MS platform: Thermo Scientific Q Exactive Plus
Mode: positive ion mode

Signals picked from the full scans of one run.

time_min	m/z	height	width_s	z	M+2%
9.88	409.2305	5.6e5	4	2	-
9.89	542.3356	3.6e6	6	3	-
9.89	536.6603	1.7e6	6	3	-
9.89	530.9846	1.6e6	5	3	-
9.89	525.3096	1.1e6	5	3	-
9.92	800.4264	3.0e6	4	1	10
9.92	626.8763	1.8e6	4	2	-
9.92	470.2282	1.4e6	4	1	-
9.92	429.6047	1.4e6	4	3	-
9.92	494.2930	1.2e6	4	1	-
9.92	618.3632	1.1e6	4	2	-
9.92	532.3197	8.0e5	6	3	-
9.92	539.6565	5.3e5	4	-	-
9.92	423.9290	5.0e5	4	3	-
9.92	304.1584	4.4e5	5	-	-
9.93	550.0001	3.5e6	3	3	-
9.93	293.1957	6.6e5	9	1	-
9.93	841.5232	6.3e5	3	2	-
9.94	451.2697	1.5e6	4	2	-
9.94	620.3663	1.4e6	6	2	-
9.94	287.1965	9.0e5	6	1	-
9.94	611.8531	4.6e5	5	2	-
9.96	557.0113	3.7e6	6	3	-
9.96	551.3356	1.2e6	6	3	-
9.96	545.6599	1.1e6	5	3	-
9.96	539.9851	1.0e6	6	3	-
9.98	546.9949	8.3e5	6	3	-
9.98	232.1456	6.1e5	3	-	-
9.98	424.0096	6.0e5	4	-	-
9.98	863.5361	5.3e5	4	2	-
10.00	576.0266	4.1e6	4	3	-
10.00	444.2799	3.7e6	4	3	-
10.00	657.4025	3.6e6	4	2	-
10.00	570.3512	3.5e6	4	3	-
10.00	564.6757	2.7e6	4	3	-
10.00	648.8893	1.4e6	4	2	-
10.00	387.2173	1.1e6	4	2	-
10.00	476.2122	9.9e5	4	1	-
10.00	438.6045	9.6e5	4	3	-
10.00	640.3759	8.7e5	3	2	-
10.00	423.7587	6.1e5	4	-	-
10.00	432.9292	5.6e5	4	3	-
10.00	428.0154	5.2e5	4	2	-
10.02	571.6866	3.3e6	6	3	-
10.02	431.2435	2.9e6	5	2	-
10.02	844.4527	1.9e6	4	1	13
10.02	422.7302	1.3e6	5	2	-
10.02	566.0113	1.3e6	6	3	-
10.02	560.3357	1.2e6	5	3	-
10.02	414.2169	8.5e5	4	2	-
10.02	554.6608	8.4e5	6	3	-
10.04	254.1586	1.2e6	3	-	-
10.04	642.3792	1.1e6	6	2	-
10.04	561.6704	7.7e5	6	3	-
10.05	590.7020	3.4e6	3	3	-
10.05	585.0265	3.4e6	3	3	-
10.05	579.3510	2.6e6	3	3	-
10.05	305.1859	1.7e6	4	1	-
10.05	473.2827	1.4e6	4	2	-
10.05	451.7917	9.8e5	4	2	-
10.05	439.0219	9.3e5	3	2	-
10.05	452.0426	9.0e5	3	-	-
10.05	180.1018	8.5e5	4	-	-
10.05	434.7653	7.6e5	4	2	-
10.05	443.2784	7.4e5	3	2	-
10.05	439.2729	7.3e5	4	-	-
10.05	443.5292	7.1e5	3	-	-
10.05	435.0163	6.8e5	3	-	-
10.05	373.2736	5.0e5	4	-	-
10.05	447.5352	4.7e5	3	2	-
10.05	447.7861	4.6e5	3	-	-
10.05	885.5488	4.6e5	3	2	-
10.06	470.2282	2.2e6	3	1	-
10.06	519.1909	7.8e5	4	1	-
10.08	586.3620	3.1e6	6	3	-
10.08	679.4158	2.4e6	4	2	-
10.08	384.2954	2.2e6	11	1	3
10.08	367.2689	1.3e6	11	1	-
10.08	453.2800	1.3e6	4	3	-
10.08	670.9025	1.1e6	4	2	-
10.08	447.6045	8.7e5	4	3	-
10.08	441.9289	5.7e5	4	3	-
10.08	662.3894	5.4e5	4	2	-
10.09	84.0809	1.3e6	316	-	-
10.09	575.0112	1.2e6	4	3	-
10.09	580.6866	1.1e6	6	3	-
10.09	569.3361	9.7e5	5	3	-
10.10	605.3776	2.7e6	4	3	-
10.10	599.7021	2.5e6	4	3	-
10.10	594.0266	2.2e6	4	3	-
10.10	450.0287	1.3e6	3	2	-
10.10	450.2796	1.2e6	3	-	-
10.10	409.2306	1.2e6	5	2	-
10.10	445.7720	1.1e6	3	2	-
10.10	454.2851	1.1e6	4	2	-
10.10	446.0228	1.0e6	4	-	-
10.10	458.7929	8.1e5	4	-	-
10.10	454.5362	8.1e5	4	-	-
10.10	400.7172	4.9e5	6	2	-
10.12	462.7984	2.3e6	4	2	-
